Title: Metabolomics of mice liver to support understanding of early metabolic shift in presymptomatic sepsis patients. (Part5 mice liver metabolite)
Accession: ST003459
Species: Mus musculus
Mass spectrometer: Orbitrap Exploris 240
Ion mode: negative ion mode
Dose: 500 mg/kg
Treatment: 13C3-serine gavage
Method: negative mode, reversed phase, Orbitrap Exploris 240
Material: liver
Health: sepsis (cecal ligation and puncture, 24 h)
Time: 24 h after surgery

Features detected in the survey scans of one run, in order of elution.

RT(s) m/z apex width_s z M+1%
190 327.965 4.4e4 5 - -
192 89.024 3.3e5 11 - -
192 123.902 1.7e5 12 - -
192 123.878 1.2e5 90 - -
193 295.882 4.5e4 70 - -
195 145.941 5.4e4 35 - -
197 116.929 2.8e5 10 - -
197 85.947 1.3e5 3 - -
197 119.908 1.0e5 3 - -
197 102.934 7.9e4 13 - -
197 101.934 7.3e4 4 - -
197 115.921 5.0e4 6 - -
197 130.936 5.0e4 3 - -
197 150.876 4.4e4 70 - -
198 463.794 5.0e4 69 - -
199 276.102 4.7e4 5 - -
200 293.885 1.3e5 69 - -
201 102.949 2.2e5 4 - -
201 249.091 1.0e5 5 1 12
201 216.871 3.9e4 10 - -
203 173.987 1.1e5 5 - -
204 309.856 5.0e4 81 - -
204 143.884 1.0e5 69 - -
204 240.872 5.9e4 83 - -
207 116.929 2.7e5 9 - -
207 511.793 1.7e5 114 - -
207 102.934 7.9e4 4 - -
207 126.874 4.1e4 69 - -
208 307.856 1.6e5 141 - -
208 656.715 1.3e5 45 1 31
208 465.787 1.2e5 98 1 35
208 453.786 7.2e4 66 - -
208 611.718 4.2e4 44 - -
208 98.907 4.0e4 6 - -
209 244.130 1.0e5 4 - -
209 498.785 5.8e4 82 1 19
210 496.790 5.1e4 92 - -
210 125.899 6.4e4 134 - -
212 116.929 3.2e5 7 - -
212 119.907 9.3e4 5 - -
212 134.895 4.7e4 3 - -
212 151.897 4.0e4 82 - -
212 203.104 3.9e4 5 - -
213 173.093 1.8e5 5 1 9
213 123.902 1.7e5 21 - -
217 173.926 2.4e5 8 - -
217 144.923 2.2e5 8 1 7
217 85.947 1.7e5 5 - -
217 101.934 9.3e4 4 - -
217 115.921 8.3e4 4 - -
217 188.056 7.2e4 5 1 15
217 99.926 5.8e4 5 - -
217 163.897 5.5e4 8 - -
217 130.936 5.4e4 5 - -
217 147.947 4.2e4 8 - -
218 102.934 8.1e4 14 - -
220 102.949 3.0e5 6 - -
223 554.124 8.0e4 7 1 37
224 89.024 3.2e5 13 - -
225 116.928 2.7e5 6 - -
226 167.021 3.1e5 5 1 14
226 244.130 2.6e5 5 1 11
226 165.005 1.8e5 5 1 15
229 342.997 9.1e4 4 - -
229 276.018 8.6e4 5 - -
229 264.981 8.2e4 4 - -
229 596.882 5.3e4 4 1 26
229 254.952 5.2e4 4 - -
229 360.099 4.9e4 4 - -
229 231.020 4.5e4 4 - -
229 389.003 4.4e4 4 - -
229 433.948 3.9e4 4 - -
231 187.861 3.9e4 7 - -
232 132.868 3.2e5 7 - -
232 102.934 7.1e4 5 - -
235 100.934 2.7e5 5 - -
235 129.867 1.7e5 36 - -
235 119.908 5.3e4 5 - -
235 173.876 4.0e4 71 - -
236 116.929 2.7e5 15 - -
236 163.941 2.5e5 131 - -
236 123.878 9.7e4 28 - -
236 252.916 9.1e4 79 - -
236 102.934 8.0e4 99 - -
236 155.910 5.5e4 102 - -
237 89.024 3.1e5 7 - -
237 157.863 5.8e4 7 - -
239 205.936 5.0e4 123 - -
241 89.024 3.0e5 7 - -
241 294.088 7.1e4 4 - -
241 403.008 5.3e4 6 - -
241 189.858 4.7e4 7 - -
241 302.989 4.4e4 4 - -
241 145.941 4.2e4 10 - -
241 380.224 3.0e5 4 - -
241 275.044 2.7e5 4 - -
241 286.081 2.2e5 4 - -
241 426.230 1.9e5 4 1 21
241 353.060 1.7e5 4 1 19
241 331.078 1.5e5 4 1 10
241 399.065 1.2e5 4 1 13
241 444.011 1.2e5 4 1 32
241 241.083 1.2e5 4 - -
241 494.218 1.1e5 3 - -
241 187.109 1.0e5 5 - -
241 265.015 9.6e4 4 - -
241 276.052 8.6e4 4 - -
241 277.041 8.0e4 4 - -
241 379.218 7.8e4 3 - -
241 343.031 7.2e4 4 - -
241 267.012 5.9e4 4 - -
241 298.050 5.8e4 4 - -
241 231.054 5.5e4 4 - -
241 300.992 5.5e4 4 - -
241 283.077 5.0e4 4 - -
241 336.235 4.8e4 3 - -
241 448.212 4.7e4 3 - -
241 302.063 4.7e4 4 - -
241 425.223 4.6e4 4 - -
241 370.196 4.0e4 3 - -
242 102.949 3.2e5 14 - -
242 284.066 1.4e5 4 - -
242 126.881 1.3e5 7 - -
242 606.944 1.2e5 4 1 26
242 128.878 1.0e5 7 - -
242 187.861 5.8e4 8 - -
242 153.900 5.6e4 7 - -
242 432.011 5.0e4 5 - -
242 339.838 4.8e4 7 - -
242 98.907 4.5e4 6 - -
242 274.037 3.9e4 4 - -
243 136.863 1.2e5 9 - -
243 210.884 4.5e4 4 - -
243 159.869 4.4e4 10 - -
243 248.887 4.2e4 7 - -
244 102.949 2.5e5 5 - -
244 255.822 4.0e4 7 - -
246 116.928 2.6e5 4 - -
246 123.902 1.9e5 45 - -
246 303.913 1.1e5 79 - -
246 283.856 6.2e4 7 - -
247 242.887 8.0e4 7 - -
247 122.894 6.0e4 64 - -
247 223.902 1.5e5 121 - -
248 220.909 7.6e4 93 - -
249 233.931 1.8e5 135 - -
249 91.912 9.9e4 131 - -
249 203.889 5.4e4 16 - -
250 348.859 2.0e5 36 - -
250 101.941 1.9e5 106 - -
250 143.935 1.9e5 21 - -
250 254.952 1.2e5 6 - -
250 287.987 1.0e5 5 - -
250 292.000 7.3e4 6 - -
250 256.948 6.6e4 6 - -
250 106.944 4.7e4 7 - -
250 166.051 4.6e4 11 - -
251 491.194 2.6e5 3 1 22
251 433.948 2.5e5 5 1 26
251 428.086 2.4e5 3 1 20
251 265.989 1.9e5 4 1 8
251 220.991 1.7e5 4 - -
251 284.026 1.7e5 5 - -
251 350.070 1.7e5 4 1 14
251 596.882 1.6e5 6 1 27
251 273.015 1.3e5 5 - -
251 358.103 1.3e5 3 - -
251 445.188 1.2e5 3 - -
251 266.978 1.2e5 5 - -
251 392.945 1.0e5 6 - -
251 681.971 8.5e4 3 1 35
251 103.920 8.0e4 21 - -
251 421.948 7.3e4 5 - -
251 404.109 6.7e4 3 - -
251 222.988 6.4e4 4 - -
251 559.181 6.2e4 3 - -
251 377.089 6.1e4 4 - -
251 306.080 6.0e4 3 - -
251 89.941 6.0e4 5 - -
251 255.960 5.4e4 4 - -
251 138.907 5.0e4 8 - -
251 373.076 5.0e4 3 - -
251 464.063 4.8e4 5 - -
251 292.926 4.6e4 6 - -
251 523.032 4.4e4 5 - -
251 608.122 4.4e4 3 - -
251 317.021 4.3e4 4 - -
251 431.954 4.2e4 4 - -
251 248.023 4.0e4 4 - -
251 538.876 4.0e4 7 - -
251 370.162 3.9e4 4 - -
252 321.015 2.4e5 5 1 12
252 332.968 9.0e4 6 - -
252 87.925 7.0e4 7 - -
252 299.007 5.0e4 5 - -
252 387.943 5.0e4 5 - -
252 290.929 4.7e4 6 - -
252 232.028 4.2e4 3 - -
252 403.087 4.2e4 3 - -
252 342.997 3.0e5 6 - -
252 304.869 2.1e5 120 1 16
252 389.003 1.7e5 6 1 14
252 158.908 9.5e4 11 - -
252 349.868 8.7e4 8 1 24
252 213.918 8.6e4 7 - -
252 219.081 7.8e4 5 - -
252 146.931 7.4e4 8 - -
252 317.998 5.1e4 4 - -
253 126.881 1.4e5 8 - -
253 235.076 5.9e4 3 - -
253 307.969 5.5e4 5 - -
253 160.893 4.6e4 42 - -
253 159.894 3.8e4 36 - -
254 155.874 1.9e5 10 - -
254 157.872 1.4e5 9 - -
254 162.893 7.8e4 28 - -
254 326.830 7.8e4 4 - -
254 189.858 5.5e4 5 - -
254 153.900 4.9e4 7 - -
254 197.890 4.9e4 8 - -
254 343.946 3.9e4 4 - -
255 352.013 6.7e4 4 - -
255 362.042 6.7e4 4 - -
255 341.984 5.8e4 3 - -
256 274.973 1.3e5 3 - -
256 130.051 1.1e5 3 - -
256 257.914 8.3e4 34 - -
256 279.954 6.1e4 3 - -
256 234.956 5.9e4 3 - -
256 380.886 5.3e4 4 - -
257 264.945 1.1e5 3 - -
257 378.098 6.4e4 3 - -
257 310.950 4.4e4 3 - -
257 300.921 4.2e4 3 - -
258 239.903 1.6e5 115 - -
258 248.904 1.0e5 12 - -
258 234.928 6.8e4 6 - -
258 286.188 2.2e5 3 1 12
258 117.019 4.5e4 3 - -
258 285.853 4.1e4 10 - -
260 326.830 9.2e4 12 - -
260 494.790 6.6e4 14 - -
260 246.965 4.2e4 11 - -
260 102.949 3.2e5 5 - -
260 155.874 2.3e5 11 - -
260 213.873 8.2e4 12 - -
260 172.830 4.0e4 11 - -
261 157.872 1.5e5 7 - -
261 129.867 1.0e5 3 - -
262 205.840 3.2e5 7 - -
262 219.845 1.8e5 10 - -
262 161.850 1.4e5 6 - -
262 163.847 1.4e5 6 - -
262 293.885 1.2e5 10 - -
262 209.834 1.1e5 6 - -
262 656.715 7.5e4 6 1 31
262 137.036 6.7e4 4 - -
262 255.822 6.6e4 8 - -
262 265.890 6.0e4 11 - -
262 283.856 5.6e4 6 - -
262 228.846 5.3e4 7 - -
262 165.844 4.5e4 7 - -
262 611.718 3.9e4 6 - -
263 295.882 5.0e4 10 - -
263 244.130 5.2e4 3 - -
263 262.087 4.6e4 3 - -
264 325.997 2.1e5 3 1 12
264 267.099 1.6e5 3 - -
264 362.042 1.1e5 3 - -
264 352.013 9.6e4 3 - -
264 341.984 9.5e4 3 - -
264 315.968 8.9e4 2 - -
264 314.960 8.8e4 3 - -
264 483.928 8.0e4 2 - -
264 187.109 7.8e4 3 - -
264 370.994 7.2e4 3 - -
264 425.922 6.2e4 3 - -
264 343.981 6.1e4 4 - -
264 317.044 5.2e4 3 - -
264 396.919 3.9e4 3 - -
264 220.129 3.8e4 3 - -
265 360.966 5.5e4 4 - -
265 336.168 1.2e5 2 - -
265 350.937 6.9e4 3 - -
265 352.934 3.9e4 4 - -
266 258.916 5.4e4 13 - -
266 212.882 4.4e4 11 - -
267 160.842 2.9e5 12 - -
267 180.900 2.0e5 13 - -
267 136.910 1.9e5 12 - -
267 126.881 1.7e5 12 - -
267 205.065 1.7e5 3 - -
267 170.871 1.7e5 12 - -
267 136.863 1.2e5 12 - -
267 172.868 1.1e5 12 - -
267 164.836 9.0e4 12 - -
267 187.861 8.4e4 13 - -
267 238.858 7.4e4 13 - -
267 231.099 6.8e4 3 - -
267 138.907 6.3e4 13 - -
267 189.858 6.2e4 11 - -
267 170.833 6.0e4 11 - -
267 197.890 5.4e4 12 - -
267 193.877 5.1e4 12 - -
267 213.088 4.5e4 3 - -
267 149.887 4.2e4 12 - -
267 207.919 4.2e4 13 - -
267 320.886 4.1e4 14 - -
267 92.920 4.0e4 11 - -
267 349.988 4.0e4 3 - -
268 162.839 2.8e5 12 - -
268 219.081 2.7e5 3 - -
268 183.848 8.7e4 12 - -
268 238.875 8.0e4 5 - -
268 364.003 7.2e4 3 - -
268 129.867 6.8e4 5 - -
268 148.879 5.5e4 5 - -
268 197.808 5.4e4 5 - -
268 353.974 5.4e4 3 - -
268 195.811 4.3e4 4 - -
268 134.865 3.2e5 12 - -
268 207.837 2.8e5 4 - -
268 205.840 2.3e5 5 - -
268 308.162 2.3e5 3 1 15
268 161.850 1.1e5 4 - -
268 128.878 1.1e5 12 - -
268 209.834 9.4e4 4 - -
268 219.863 9.3e4 5 - -
268 163.847 9.2e4 5 - -
268 256.955 8.3e4 17 - -
268 231.871 8.2e4 5 - -
268 293.885 7.8e4 5 - -
268 211.918 7.4e4 5 - -
268 187.873 7.3e4 5 - -
268 182.897 6.9e4 13 - -
268 255.822 6.3e4 5 - -
268 257.819 6.3e4 4 - -
268 248.887 6.3e4 12 - -
268 656.715 6.0e4 4 - -
268 189.870 5.7e4 4 - -
268 153.900 5.7e4 5 - -
268 210.885 5.0e4 12 - -
268 213.873 4.8e4 5 - -
268 123.878 4.8e4 5 - -
268 267.146 4.7e4 3 - -
268 265.851 4.5e4 5 - -
268 168.836 4.5e4 6 - -
268 167.928 4.4e4 4 - -
268 228.846 4.2e4 4 - -
268 240.872 4.0e4 4 - -
269 102.949 3.2e5 8 - -
270 232.931 1.8e5 3 1 14
270 188.941 1.7e5 3 1 15
270 111.009 1.4e5 3 - -
270 664.057 1.2e5 3 - -
270 633.127 1.2e5 3 1 49
270 143.952 9.7e4 3 - -
270 229.937 9.3e4 3 - -
270 157.931 9.0e4 3 - -
270 185.947 8.3e4 3 - -
270 666.567 8.2e4 2 - -
270 175.942 8.2e4 3 - -
270 299.919 7.5e4 3 - -
270 766.994 7.0e4 3 - -
270 635.134 6.9e4 3 1 61
270 205.035 6.4e4 2 - -
270 764.990 5.9e4 3 - -
270 141.936 5.6e4 4 - -
270 332.146 5.0e4 4 - -
270 189.940 4.7e4 3 - -
270 186.934 4.4e4 4 - -
270 133.014 4.1e4 3 - -
270 651.100 4.0e4 3 - -
271 343.995 1.5e5 5 1 14
271 260.125 9.5e4 3 - -
272 369.099 2.5e5 2 1 24
272 375.182 1.1e5 2 - -
272 247.962 9.6e4 4 - -
272 237.933 7.6e4 3 - -
272 227.905 4.1e4 6 - -
273 154.036 1.3e5 3 - -
273 521.285 1.0e5 3 - -
273 250.951 7.7e4 3 - -
273 364.981 5.6e4 3 - -
273 155.040 4.9e4 3 - -
273 295.949 4.6e4 3 - -
273 344.031 4.5e4 3 - -
274 296.956 3.0e5 3 1 12
274 313.959 2.4e5 3 1 11
274 108.020 2.0e5 3 - -
274 315.204 1.4e5 3 - -
274 402.984 1.2e5 3 - -
274 286.928 1.2e5 3 - -
274 152.024 1.0e5 3 - -
274 276.899 9.0e4 3 - -
274 341.954 8.4e4 3 - -
274 303.930 8.2e4 3 - -
274 337.960 7.5e4 3 - -
274 278.896 6.0e4 3 - -
274 396.881 4.8e4 3 - -
